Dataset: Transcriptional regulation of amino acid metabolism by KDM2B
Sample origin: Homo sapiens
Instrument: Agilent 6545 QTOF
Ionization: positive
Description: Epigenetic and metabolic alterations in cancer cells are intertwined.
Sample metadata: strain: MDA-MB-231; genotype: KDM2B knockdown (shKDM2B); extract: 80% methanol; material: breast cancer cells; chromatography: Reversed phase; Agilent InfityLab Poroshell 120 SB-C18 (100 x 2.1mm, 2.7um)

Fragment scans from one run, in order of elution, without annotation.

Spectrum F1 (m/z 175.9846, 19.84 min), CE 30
pk 74.9385 4
pk 84.9605 3
pk 86.0069 3
pk 88.0222 100
pk 89.0257 3
pk 90.0175 2
pk 98.9612 2
pk 114.9571 31
pk 115.9643 18
pk 116.9718 13
pk 117.9800 27
pk 130.0326 89
pk 131.0362 5
pk 132.9672 11
pk 133.9747 5
pk 143.9587 5
pk 161.0087 25
pk 161.9686 8

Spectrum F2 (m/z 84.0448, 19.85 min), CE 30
pk 55.0552 1
pk 56.0503 19
pk 71.9525 1
pk 84.0447 100

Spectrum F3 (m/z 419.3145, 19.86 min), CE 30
pk 57.0710 44
pk 70.9274 4
pk 71.0863 100
pk 72.0893 3
pk 85.1018 53
pk 127.1479 2
pk 149.0232 86
pk 150.0273 5

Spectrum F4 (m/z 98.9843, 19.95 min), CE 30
pk 60.9990 1
pk 61.9743 1
pk 70.0662 1
pk 71.0499 4
pk 72.0452 1
pk 81.0707 1
pk 98.9846 100

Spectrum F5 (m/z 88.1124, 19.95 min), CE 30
pk 56.0502 4
pk 70.0657 100
pk 71.0692 3
pk 72.0452 3
pk 72.9988 12

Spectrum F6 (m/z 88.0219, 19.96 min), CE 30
pk 56.0502 5
pk 68.0504 3
pk 70.0657 100
pk 72.9988 13

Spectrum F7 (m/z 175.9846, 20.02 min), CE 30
pk 74.9385 3
pk 86.0063 3
pk 88.0222 100
pk 89.0256 3
pk 113.9641 2
pk 114.9571 25
pk 115.9645 11
pk 116.9718 10
pk 117.9801 21
pk 130.0326 87
pk 131.0364 4
pk 132.0284 2
pk 132.9672 8
pk 143.9589 4
pk 161.0090 20
pk 161.9690 7

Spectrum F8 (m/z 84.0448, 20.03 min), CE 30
pk 55.0552 2
pk 56.0503 20
pk 56.9660 1
pk 68.0254 1
pk 71.9525 1
pk 84.0448 100

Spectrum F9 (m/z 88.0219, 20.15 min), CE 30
pk 56.0503 5
pk 70.0657 100
pk 72.9988 12

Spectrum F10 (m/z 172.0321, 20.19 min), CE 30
pk 72.0452 19
pk 80.9456 4
pk 83.0862 5
pk 89.0717 38
pk 105.9349 4
pk 111.9691 2
pk 116.9668 4
pk 128.9509 10
pk 130.9813 6
pk 141.0026 3
pk 144.9982 6
pk 146.9605 2
pk 154.9815 2
pk 157.0178 10
pk 158.0172 19
pk 159.0129 100
pk 159.9836 2

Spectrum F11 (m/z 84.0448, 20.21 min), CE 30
pk 55.0551 2
pk 56.0503 19
pk 56.9660 1
pk 69.9067 3
pk 71.9525 1
pk 84.0447 100

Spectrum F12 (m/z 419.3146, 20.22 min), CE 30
pk 57.0710 44
pk 71.0864 100
pk 85.1018 51
pk 86.1054 3
pk 127.1479 2
pk 149.0233 86
pk 150.0273 5
pk 167.0332 3

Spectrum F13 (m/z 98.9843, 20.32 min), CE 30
pk 55.0548 2
pk 56.0503 1
pk 70.0657 2
pk 71.0499 5
pk 79.0550 1
pk 81.0707 2
pk 83.0862 2
pk 98.9846 100

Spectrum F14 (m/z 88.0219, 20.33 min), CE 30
pk 56.0503 5
pk 68.0504 2
pk 70.0657 100
pk 72.9988 12

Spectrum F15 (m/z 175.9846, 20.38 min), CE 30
pk 74.9384 3
pk 86.0062 2
pk 88.0222 100
pk 89.0254 4
pk 114.9560 18
pk 115.9642 11
pk 116.9719 9
pk 117.9801 17
pk 130.0327 84
pk 131.0359 8
pk 132.9672 7
pk 143.9587 3
pk 161.0092 15
pk 161.9691 7

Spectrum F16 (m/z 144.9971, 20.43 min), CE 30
pk 65.7841 29
pk 69.5446 26
pk 75.6816 26
pk 84.9605 29
pk 92.2830 30
pk 104.7211 29
pk 130.9815 45
pk 137.5498 32
pk 144.9984 100

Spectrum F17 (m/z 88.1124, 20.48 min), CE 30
pk 56.0502 4
pk 58.0664 2
pk 68.0504 2
pk 70.0657 100
pk 72.0454 4
pk 72.9988 11

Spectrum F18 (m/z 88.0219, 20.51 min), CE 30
pk 56.0504 5
pk 68.0504 2
pk 70.0657 100
pk 72.9989 12

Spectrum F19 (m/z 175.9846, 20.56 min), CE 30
pk 74.9384 2
pk 86.0059 2
pk 88.0222 100
pk 89.0254 2
pk 114.9571 13
pk 115.9644 8
pk 116.9720 6
pk 117.9800 13
pk 130.0326 87
pk 131.0356 6
pk 132.9671 6
pk 143.9590 3
pk 161.0089 10
pk 161.9706 4

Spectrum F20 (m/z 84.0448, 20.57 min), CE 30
pk 55.0552 2
pk 56.0503 20
pk 56.9656 1
pk 69.9063 2
pk 71.9525 1
pk 84.0448 100

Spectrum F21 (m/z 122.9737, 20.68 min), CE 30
pk 67.0547 35
pk 79.0550 47
pk 80.0503 100
pk 81.0707 41
pk 90.9038 81
pk 95.0494 55
pk 96.0450 76

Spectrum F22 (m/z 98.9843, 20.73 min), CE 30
pk 55.0188 2
pk 70.0663 3
pk 71.0499 5
pk 72.0446 1
pk 81.0707 3
pk 98.9846 100

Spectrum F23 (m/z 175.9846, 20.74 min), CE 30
pk 74.9384 2
pk 86.0062 3
pk 88.0222 100
pk 89.0256 3
pk 95.0160 2
pk 114.9561 15
pk 115.9643 9
pk 116.9719 6
pk 117.9801 13
pk 130.0327 86
pk 131.0365 5
pk 132.9672 7
pk 143.9589 3
pk 161.0090 11
pk 161.9689 4

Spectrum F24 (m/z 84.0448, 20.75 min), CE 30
pk 55.0553 2
pk 56.0503 20
pk 56.9656 1
pk 71.9525 1
pk 84.0448 100

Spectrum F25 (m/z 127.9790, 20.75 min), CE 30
pk 55.0552 68
pk 55.9354 35
pk 72.8789 30
pk 82.0657 94
pk 83.0862 100
pk 100.0760 34
pk 120.8412 33

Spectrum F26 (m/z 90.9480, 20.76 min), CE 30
pk 58.0295 5
pk 59.0309 6
pk 72.0819 100
pk 72.9379 17

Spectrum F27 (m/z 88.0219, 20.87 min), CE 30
pk 56.0503 5
pk 68.0504 3
pk 70.0657 100
pk 72.9988 11

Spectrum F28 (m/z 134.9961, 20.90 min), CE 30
pk 84.9605 100
pk 91.0544 35
pk 107.0502 67

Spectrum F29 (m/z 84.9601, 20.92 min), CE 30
pk 56.0503 100
pk 56.9656 8
pk 67.0552 6
pk 71.9525 10
pk 84.9606 39

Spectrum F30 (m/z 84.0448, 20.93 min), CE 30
pk 55.0551 3
pk 56.0503 20
pk 56.9656 1
pk 67.0547 1
pk 71.9525 1
pk 84.0448 100

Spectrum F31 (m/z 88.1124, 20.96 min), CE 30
pk 56.0503 4
pk 68.0504 2
pk 70.0657 100
pk 71.0692 2
pk 72.0452 3
pk 72.9987 10

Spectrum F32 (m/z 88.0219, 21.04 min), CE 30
pk 56.0502 4
pk 70.0657 100
pk 72.9988 11

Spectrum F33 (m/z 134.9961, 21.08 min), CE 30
pk 58.0135 16
pk 60.8898 17
pk 84.9606 100
pk 91.0552 35
pk 91.9409 19
pk 107.0494 91

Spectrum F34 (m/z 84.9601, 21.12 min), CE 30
pk 56.0503 100
pk 57.0345 10
pk 66.0348 3
pk 68.0254 4
pk 71.0295 3
pk 71.9526 16
pk 84.9605 43

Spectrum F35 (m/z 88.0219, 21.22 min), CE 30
pk 56.0502 4
pk 58.0659 2
pk 59.0502 2
pk 68.0504 3
pk 70.0657 100
pk 72.9988 11

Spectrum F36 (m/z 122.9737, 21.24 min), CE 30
pk 67.0547 29
pk 79.0550 48
pk 80.0503 81
pk 90.9038 68
pk 95.0494 100
pk 96.0450 42

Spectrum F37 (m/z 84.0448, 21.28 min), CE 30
pk 53.0032 1
pk 55.0553 2
pk 56.0503 18
pk 56.9656 1
pk 84.0448 100

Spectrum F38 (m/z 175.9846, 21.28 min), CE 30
pk 86.0062 2
pk 88.0222 100
pk 89.0258 4
pk 114.9559 13
pk 115.9643 8
pk 116.9719 5
pk 117.9800 11
pk 130.0327 87
pk 131.0360 6
pk 132.9672 5
pk 143.9591 2
pk 161.0091 7
pk 161.9691 3

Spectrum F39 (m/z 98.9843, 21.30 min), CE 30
pk 55.0552 3
pk 70.0657 2
pk 71.0499 7
pk 81.0707 2
pk 83.0862 4
pk 98.9846 100

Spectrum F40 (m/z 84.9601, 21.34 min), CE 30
pk 56.0503 100
pk 56.9656 8
pk 67.0552 5
pk 69.9812 3
pk 71.9526 14
pk 72.8818 4
pk 84.9605 37

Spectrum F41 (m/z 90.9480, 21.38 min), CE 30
pk 55.9350 9
pk 60.0452 5
pk 65.0395 11
pk 72.0817 100
pk 72.9379 25
pk 73.0533 8

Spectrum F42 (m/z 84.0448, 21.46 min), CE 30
pk 55.0552 3
pk 56.0503 20
pk 57.0345 1
pk 69.9030 2
pk 71.9531 1
pk 84.0448 100

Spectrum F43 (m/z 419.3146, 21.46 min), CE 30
pk 57.0710 47
pk 71.0863 100
pk 72.0893 3
pk 85.1018 55
pk 86.1054 2
pk 149.0232 85
pk 150.0273 3
pk 167.0332 3

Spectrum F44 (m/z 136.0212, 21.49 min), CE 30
pk 72.8777 2
pk 74.0832 2
pk 74.9538 2
pk 84.9605 4
pk 90.9482 3
pk 91.0544 3
pk 95.0494 3
pk 107.0492 5
pk 109.0107 3
pk 118.9425 3
pk 136.0219 100

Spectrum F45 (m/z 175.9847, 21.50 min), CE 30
pk 86.0060 3
pk 88.0222 100
pk 89.0254 3
pk 114.9571 9
pk 115.9641 5
pk 116.9717 5
pk 117.9801 9
pk 130.0326 82
pk 131.0361 5
pk 132.9672 3
pk 161.0089 5
pk 161.9693 3

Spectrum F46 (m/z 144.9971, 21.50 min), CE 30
pk 64.9525 36
pk 76.0313 35
pk 98.0608 51
pk 99.0444 52
pk 130.9829 69
pk 144.9984 100

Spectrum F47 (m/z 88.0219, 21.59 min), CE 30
pk 56.0504 4
pk 58.0660 3
pk 68.0504 2
pk 70.0657 100
pk 72.9988 10

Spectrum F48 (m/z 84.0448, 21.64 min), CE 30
pk 55.0552 2
pk 56.0503 21
pk 56.9656 1
pk 67.0552 1
pk 71.9525 1
pk 84.0448 100

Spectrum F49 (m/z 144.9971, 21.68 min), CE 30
pk 99.0444 58
pk 116.9657 51
pk 130.9815 93
pk 144.9984 100

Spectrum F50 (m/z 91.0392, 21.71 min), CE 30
pk 55.9354 14
pk 58.0299 10
pk 70.0657 10
pk 72.0818 100
pk 72.9379 49
pk 73.0846 9
pk 84.0784 7

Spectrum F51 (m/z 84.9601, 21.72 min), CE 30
pk 56.0503 100
pk 56.9656 13
pk 67.0552 6
pk 71.9525 13
pk 72.8836 3
pk 81.9333 3
pk 84.9605 45
